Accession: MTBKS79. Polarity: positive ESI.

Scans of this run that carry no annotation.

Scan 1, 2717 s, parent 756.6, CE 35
strong (>30%): 478.4 496.3 500.2 518.4 598.4 644.3 738.7
medium (5-30%): 441.4 599.5 658.0

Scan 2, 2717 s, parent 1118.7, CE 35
strong (>30%): 1008.7 1091.6 1101.8
medium (5-30%): 604.5 638.6 799.5 895.8 962.5 1015.6 1100.9

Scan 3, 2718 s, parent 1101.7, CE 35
strong (>30%): 647.3 665.2 1083.6
medium (5-30%): 485.3 486.3 607.4 891.5 970.5 988.5 1043.5

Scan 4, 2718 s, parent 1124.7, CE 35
strong (>30%): 1065.6 1066.6
medium (5-30%): 995.6 1105.7 1106.7
weak (<5%): 994.7 1038.7 1096.7

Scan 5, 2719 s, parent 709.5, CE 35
strong (>30%): 597.5
weak (<5%): 317.2 595.9 611.5 691.4

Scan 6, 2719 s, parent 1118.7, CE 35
strong (>30%): 833.3 910.6 948.8 1091.7 1100.9
medium (5-30%): 718.7 747.7 954.0 969.7 1089.7

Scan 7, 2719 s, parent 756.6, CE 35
strong (>30%): 496.5 500.4 644.6
medium (5-30%): 477.6 478.6 518.3 533.6 573.3 577.9 699.7

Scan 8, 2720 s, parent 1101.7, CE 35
strong (>30%): 647.4 665.3 1083.6
medium (5-30%): 485.3 486.3 504.3 607.3 891.4 970.4 1043.4

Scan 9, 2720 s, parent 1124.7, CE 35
strong (>30%): 1065.7 1066.6
medium (5-30%): 994.5 995.6 1105.6 1106.6
weak (<5%): 1038.6 1096.7

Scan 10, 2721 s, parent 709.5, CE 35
strong (>30%): 597.4
medium (5-30%): 691.4

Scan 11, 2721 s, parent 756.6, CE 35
strong (>30%): 478.3 496.5 500.2 599.2
medium (5-30%): 402.5 490.4 527.6 615.7 643.5 655.2

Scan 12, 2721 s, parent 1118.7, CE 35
strong (>30%): 816.6 875.8 878.0 962.6 1075.9 1090.5 1091.5
medium (5-30%): 736.4 879.6 920.3

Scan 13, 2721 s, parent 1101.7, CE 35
strong (>30%): 665.3 1083.7
medium (5-30%): 339.2 485.3 486.3 607.2 647.2 891.3 970.3 1043.4

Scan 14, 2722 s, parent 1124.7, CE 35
strong (>30%): 1065.6 1066.6
medium (5-30%): 994.5 995.6 1105.6 1106.7
weak (<5%): 1038.7 1096.7

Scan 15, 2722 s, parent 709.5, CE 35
strong (>30%): 597.5
weak (<5%): 691.4

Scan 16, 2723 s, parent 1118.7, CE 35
strong (>30%): 897.5 944.3 962.5 980.5 1008.4 1091.7
medium (5-30%): 799.6 833.8 866.2 1005.5

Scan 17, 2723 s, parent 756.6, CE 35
strong (>30%): 478.5 481.3 496.3 500.4 599.3 658.3 737.7
medium (5-30%): 491.2 643.3 644.6

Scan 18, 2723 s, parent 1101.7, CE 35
strong (>30%): 647.3 665.3 1083.6
medium (5-30%): 339.2 485.3 486.2 607.2 891.3 892.4 1043.5

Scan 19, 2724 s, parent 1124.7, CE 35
strong (>30%): 1065.6 1066.6
medium (5-30%): 995.6 1105.7 1106.7
weak (<5%): 994.6 1038.7 1096.7

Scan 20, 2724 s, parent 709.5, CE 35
strong (>30%): 597.5
medium (5-30%): 449.3 453.2 611.4 691.3
weak (<5%): 615.6 692.8

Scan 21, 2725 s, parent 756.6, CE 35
strong (>30%): 478.5 496.4 500.4 598.6 599.5 644.3
medium (5-30%): 518.2 573.8 658.5 672.8

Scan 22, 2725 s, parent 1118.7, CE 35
strong (>30%): 722.7 862.7 876.8 960.8 992.5 1008.8 1075.5 1091.6
medium (5-30%): 477.2 606.4

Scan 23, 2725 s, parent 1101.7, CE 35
strong (>30%): 665.3
medium (5-30%): 339.3 485.2 486.2 607.2 647.4 891.4 892.3 1043.4 1083.6

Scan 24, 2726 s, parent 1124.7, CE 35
strong (>30%): 1065.6 1066.6
medium (5-30%): 994.6 995.7 1105.7 1106.7
weak (<5%): 1037.7 1038.7 1095.6 1096.7

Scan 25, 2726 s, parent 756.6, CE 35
strong (>30%): 478.4 496.3 500.4 615.5 657.8
medium (5-30%): 331.3 345.0 476.5 571.3 607.4

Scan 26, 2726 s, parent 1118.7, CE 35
strong (>30%): 637.6 694.5 780.7 1001.5 1009.0 1035.0 1091.6
medium (5-30%): 699.5 736.6 880.6

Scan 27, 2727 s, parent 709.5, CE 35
strong (>30%): 597.5
medium (5-30%): 596.4
weak (<5%): 397.3 463.4 471.3 507.1 611.5 691.4

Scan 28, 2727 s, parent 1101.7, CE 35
strong (>30%): 647.3 665.3
medium (5-30%): 339.2 485.3 486.3 607.2 892.5 970.5 1043.5 1083.7

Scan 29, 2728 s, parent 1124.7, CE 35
strong (>30%): 1065.6 1066.6
medium (5-30%): 995.7 1105.8 1106.7
weak (<5%): 994.6 1038.7 1096.6

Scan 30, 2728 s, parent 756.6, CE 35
strong (>30%): 478.4 496.4 500.3 573.6 598.1 644.7
medium (5-30%): 227.3 571.5 658.3 738.9

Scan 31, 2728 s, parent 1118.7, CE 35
strong (>30%): 654.5 754.5 827.5 912.7 962.5 964.7 966.7 1075.8 1091.8 1101.4

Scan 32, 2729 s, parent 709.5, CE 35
strong (>30%): 597.4
medium (5-30%): 316.9 327.2 352.3 453.0 561.4 611.3 630.0 691.4
weak (<5%): 592.2

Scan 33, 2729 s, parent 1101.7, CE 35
strong (>30%): 647.3 665.3 1083.7
medium (5-30%): 485.4 486.3 607.4 891.3 892.4 970.6 1043.5

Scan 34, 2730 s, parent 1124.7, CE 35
strong (>30%): 1065.7 1066.6
medium (5-30%): 994.6 995.6 1105.7 1106.6
weak (<5%): 1037.6 1038.6 1095.7 1096.7

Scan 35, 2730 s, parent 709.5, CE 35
strong (>30%): 597.5
medium (5-30%): 500.0 522.3 577.5 596.2 611.6 691.4
weak (<5%): 578.7 614.2 690.3

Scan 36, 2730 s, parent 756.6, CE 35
strong (>30%): 496.3 500.4 599.6 615.5 644.5 738.5
medium (5-30%): 499.3 573.4 643.7 669.8

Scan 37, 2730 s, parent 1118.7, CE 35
strong (>30%): 1008.8 1091.7
medium (5-30%): 628.3 672.1 676.4 781.5 877.5 945.7 962.9 989.6

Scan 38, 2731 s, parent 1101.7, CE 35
strong (>30%): 665.3 1083.5
medium (5-30%): 485.2 486.3 607.3 647.4 891.4 892.5 1043.6
weak (<5%): 339.3

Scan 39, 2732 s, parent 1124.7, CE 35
strong (>30%): 1065.7 1066.6
medium (5-30%): 994.6 995.6 1105.8 1106.7
weak (<5%): 1038.6 1096.6

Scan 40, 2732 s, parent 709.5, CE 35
strong (>30%): 597.5
weak (<5%): 596.1 611.5

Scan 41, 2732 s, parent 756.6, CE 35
strong (>30%): 478.3 500.3 599.6 644.6
medium (5-30%): 373.1 420.3 496.5 643.6 658.5 756.8

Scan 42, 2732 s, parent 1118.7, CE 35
strong (>30%): 602.8 1008.7 1091.6 1101.2
medium (5-30%): 586.4 649.4 654.4 781.7 894.6 1100.2

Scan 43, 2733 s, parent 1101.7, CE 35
strong (>30%): 647.3 665.3 1083.5
medium (5-30%): 339.2 485.2 486.3 607.4 892.3 970.5 1043.4

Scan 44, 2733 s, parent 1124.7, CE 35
strong (>30%): 1065.6 1066.6
medium (5-30%): 994.6 995.7 1105.7 1106.6
weak (<5%): 1037.7 1038.6 1095.6 1096.6

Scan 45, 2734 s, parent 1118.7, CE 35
strong (>30%): 432.2 763.6 920.6 950.3 990.6 1017.5 1045.8 1089.6 1091.6 1101.5

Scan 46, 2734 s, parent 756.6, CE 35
strong (>30%): 496.4 500.5
medium (5-30%): 477.9 478.6 573.5 599.5 616.6 644.1 658.3 696.6

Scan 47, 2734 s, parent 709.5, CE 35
strong (>30%): 596.9 597.6
medium (5-30%): 339.2 611.4 691.5
weak (<5%): 471.1 595.6 618.5 630.0 638.4

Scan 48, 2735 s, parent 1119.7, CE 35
strong (>30%): 833.6 1008.7 1075.8 1089.8 1091.7 1092.6 1101.9
medium (5-30%): 746.6 937.7 1007.9

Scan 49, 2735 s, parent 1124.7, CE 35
strong (>30%): 1065.7 1066.6
medium (5-30%): 994.6 995.6 1105.7 1106.6
weak (<5%): 1037.7 1038.6 1095.6 1096.6

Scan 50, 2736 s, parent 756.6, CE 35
strong (>30%): 478.5 496.4 500.4 615.5 644.1
medium (5-30%): 418.5 467.2 525.4 597.7 662.7

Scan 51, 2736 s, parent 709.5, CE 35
strong (>30%): 597.5
weak (<5%): 611.6 691.5

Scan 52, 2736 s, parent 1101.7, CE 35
strong (>30%): 647.3 665.3 1083.6
medium (5-30%): 485.3 486.3 607.4 891.4 892.5 970.5 1043.6

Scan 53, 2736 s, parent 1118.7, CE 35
strong (>30%): 653.2 655.4 872.2 877.2 910.6 916.3 962.6 1072.6 1074.4 1091.5

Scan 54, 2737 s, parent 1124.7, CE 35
strong (>30%): 1065.6 1066.6
medium (5-30%): 994.5 995.6 1105.7 1106.6
weak (<5%): 1038.6 1095.7

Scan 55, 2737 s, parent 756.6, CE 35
strong (>30%): 478.4 496.3 500.5 658.6
medium (5-30%): 275.3 441.3 571.5 573.3 599.5 738.8

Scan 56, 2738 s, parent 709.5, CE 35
strong (>30%): 597.5
medium (5-30%): 611.5

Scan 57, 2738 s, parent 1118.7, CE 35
strong (>30%): 477.5 1090.2 1091.6
medium (5-30%): 588.5 761.6 780.5 795.5 816.6 972.8 1061.5

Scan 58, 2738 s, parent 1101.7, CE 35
strong (>30%): 665.3 1083.6
medium (5-30%): 485.3 486.3 607.3 647.3 891.4 970.4 1043.5
weak (<5%): 339.3

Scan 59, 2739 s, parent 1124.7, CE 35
strong (>30%): 1065.6 1066.6
medium (5-30%): 994.6 995.6 1105.7 1106.7
weak (<5%): 1038.7

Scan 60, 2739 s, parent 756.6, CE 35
strong (>30%): 476.6 478.2 599.6 644.0
medium (5-30%): 452.4 473.4 496.7 500.4 642.1 737.3

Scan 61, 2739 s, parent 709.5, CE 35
strong (>30%): 597.6
medium (5-30%): 596.8 611.4 691.5
weak (<5%): 523.7 595.8

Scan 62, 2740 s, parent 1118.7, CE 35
strong (>30%): 779.5 910.8 962.8 980.8 1074.8 1075.7 1091.6 1102.2
medium (5-30%): 961.8 991.0

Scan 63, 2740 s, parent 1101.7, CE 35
strong (>30%): 665.4
medium (5-30%): 339.3 485.3 486.3 607.4 647.3 891.4 892.4 1043.4 1083.5

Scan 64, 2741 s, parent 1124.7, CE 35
strong (>30%): 1065.7 1066.6
medium (5-30%): 994.6 995.6 1105.7 1106.7
weak (<5%): 1037.7 1095.7 1096.7

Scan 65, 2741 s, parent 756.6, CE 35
strong (>30%): 396.2 495.9 500.5 644.4
medium (5-30%): 385.4 387.1 509.4 597.6 615.7 724.4

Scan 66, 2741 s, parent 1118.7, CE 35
strong (>30%): 652.2 816.4 1091.6 1100.9
medium (5-30%): 524.4 781.3 942.6 948.7 962.2 1008.4

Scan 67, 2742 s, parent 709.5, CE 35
strong (>30%): 597.6
medium (5-30%): 453.4 596.7 611.4 691.4
weak (<5%): 317.3 510.2 546.9 579.6 665.4

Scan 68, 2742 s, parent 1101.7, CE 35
strong (>30%): 647.4 665.3 1083.6
medium (5-30%): 339.2 485.2 486.2 607.3 891.4 970.5 1043.5

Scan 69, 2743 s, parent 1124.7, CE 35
strong (>30%): 1065.7 1066.6
medium (5-30%): 994.5 995.7 1105.7 1106.7
weak (<5%): 1037.6 1038.7 1095.7 1096.7

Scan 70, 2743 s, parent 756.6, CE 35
strong (>30%): 478.6 496.4 500.4 599.6 630.4 639.6 644.6 658.3 725.1 738.1

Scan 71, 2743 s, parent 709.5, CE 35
strong (>30%): 597.5
medium (5-30%): 596.4 691.6
weak (<5%): 431.3 510.2 541.6 552.1 638.4

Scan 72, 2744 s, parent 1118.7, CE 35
strong (>30%): 588.5 731.7 866.3 880.6 920.8 1006.8 1008.8 1075.7 1091.7 1098.2

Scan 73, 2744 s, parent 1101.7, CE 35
strong (>30%): 665.3
medium (5-30%): 485.3 486.3 504.1 607.3 647.2 891.4 892.4 1043.3 1083.6

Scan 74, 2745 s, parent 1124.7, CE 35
strong (>30%): 1065.7 1066.6
medium (5-30%): 995.6 1105.6 1106.7
weak (<5%): 994.6 1038.6 1096.7

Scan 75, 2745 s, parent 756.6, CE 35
strong (>30%): 227.5 478.2 496.4 500.3 597.6 598.7 599.5 644.4 720.5 738.5

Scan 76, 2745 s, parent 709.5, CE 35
strong (>30%): 597.5
medium (5-30%): 596.9 691.5

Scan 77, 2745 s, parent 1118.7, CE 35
strong (>30%): 1091.7
medium (5-30%): 706.2 768.8 868.4 881.8 898.3 989.6 1008.7 1049.4 1072.7

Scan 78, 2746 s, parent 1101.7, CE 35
strong (>30%): 647.3 665.3
medium (5-30%): 339.3 485.2 486.3 607.3 891.5 892.4 1043.4 1083.6

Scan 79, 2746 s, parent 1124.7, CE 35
strong (>30%): 1065.7 1066.6
medium (5-30%): 994.6 995.6 1105.6 1106.7
weak (<5%): 1038.7 1095.7 1096.7

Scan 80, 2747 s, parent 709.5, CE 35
strong (>30%): 597.4
weak (<5%): 691.4

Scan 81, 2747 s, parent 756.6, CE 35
strong (>30%): 496.4 500.5 599.2 644.4 658.7 738.0
medium (5-30%): 327.2 502.3 643.5 657.4

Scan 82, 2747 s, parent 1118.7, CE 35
strong (>30%): 609.5 791.0 876.7 910.2 946.9 948.6 962.4 1008.5 1047.6 1091.6

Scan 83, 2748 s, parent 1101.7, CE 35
strong (>30%): 665.3
medium (5-30%): 339.1 485.3 486.2 607.4 647.3 891.3 970.6 1043.5 1083.7

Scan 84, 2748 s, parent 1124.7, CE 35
strong (>30%): 1065.7 1066.7
medium (5-30%): 994.6 995.6 1105.7 1106.7
weak (<5%): 1037.6 1095.6 1096.6

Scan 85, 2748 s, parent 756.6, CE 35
strong (>30%): 476.4 478.3 496.4 500.3 598.6
medium (5-30%): 519.4 644.6 657.5 738.0 738.6

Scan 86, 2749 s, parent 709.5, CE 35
strong (>30%): 597.4
weak (<5%): 541.3

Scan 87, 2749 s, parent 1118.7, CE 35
strong (>30%): 602.5 654.4 765.3 819.4 877.6 1008.5 1023.2 1074.7 1082.2 1091.5

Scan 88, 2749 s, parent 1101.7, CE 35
strong (>30%): 647.3 665.3
medium (5-30%): 485.2 486.1 607.3 745.3 891.5 892.4 1043.4 1083.6

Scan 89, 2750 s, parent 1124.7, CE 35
strong (>30%): 1065.6 1066.6
medium (5-30%): 995.7 1105.7 1106.7
weak (<5%): 994.6 1038.7 1096.7

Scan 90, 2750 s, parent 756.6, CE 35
strong (>30%): 227.3 474.3 478.3 496.3 500.5 599.5 644.2 738.0
medium (5-30%): 600.6 657.3

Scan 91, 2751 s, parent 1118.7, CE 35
strong (>30%): 914.7 962.9 1091.6
medium (5-30%): 418.3 674.4 729.7 833.4 859.3 914.0 1075.7

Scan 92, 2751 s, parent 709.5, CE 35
strong (>30%): 597.5
medium (5-30%): 596.2 611.5

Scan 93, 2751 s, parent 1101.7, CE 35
strong (>30%): 647.3 665.3 1083.6
medium (5-30%): 339.2 485.3 504.3 607.3 891.4 892.5 1043.4

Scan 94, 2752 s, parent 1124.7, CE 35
strong (>30%): 1065.6 1066.6
medium (5-30%): 995.6 1105.7 1106.6
weak (<5%): 994.6 1038.6 1096.6

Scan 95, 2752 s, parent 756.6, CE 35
strong (>30%): 496.2 500.4 738.3
medium (5-30%): 307.5 478.1 599.6 615.5 640.5 644.4 655.3

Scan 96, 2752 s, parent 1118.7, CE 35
strong (>30%): 588.7 763.4 796.5 835.5 880.7 910.3 1008.5 1013.9 1075.8 1091.8

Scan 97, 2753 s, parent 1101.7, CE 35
strong (>30%): 647.3 665.3 1083.6
medium (5-30%): 485.4 486.4 607.3 891.3 892.3 970.4 1043.5

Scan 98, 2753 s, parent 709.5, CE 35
strong (>30%): 597.4
medium (5-30%): 691.3
weak (<5%): 673.6

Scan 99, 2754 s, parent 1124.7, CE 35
strong (>30%): 1065.7 1066.6
medium (5-30%): 994.6 995.7 1105.7 1106.7
weak (<5%): 1037.6 1096.7

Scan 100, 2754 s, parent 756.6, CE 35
strong (>30%): 478.3 496.4 500.4 599.6 644.2
medium (5-30%): 443.2 598.3 613.5 658.5 699.4
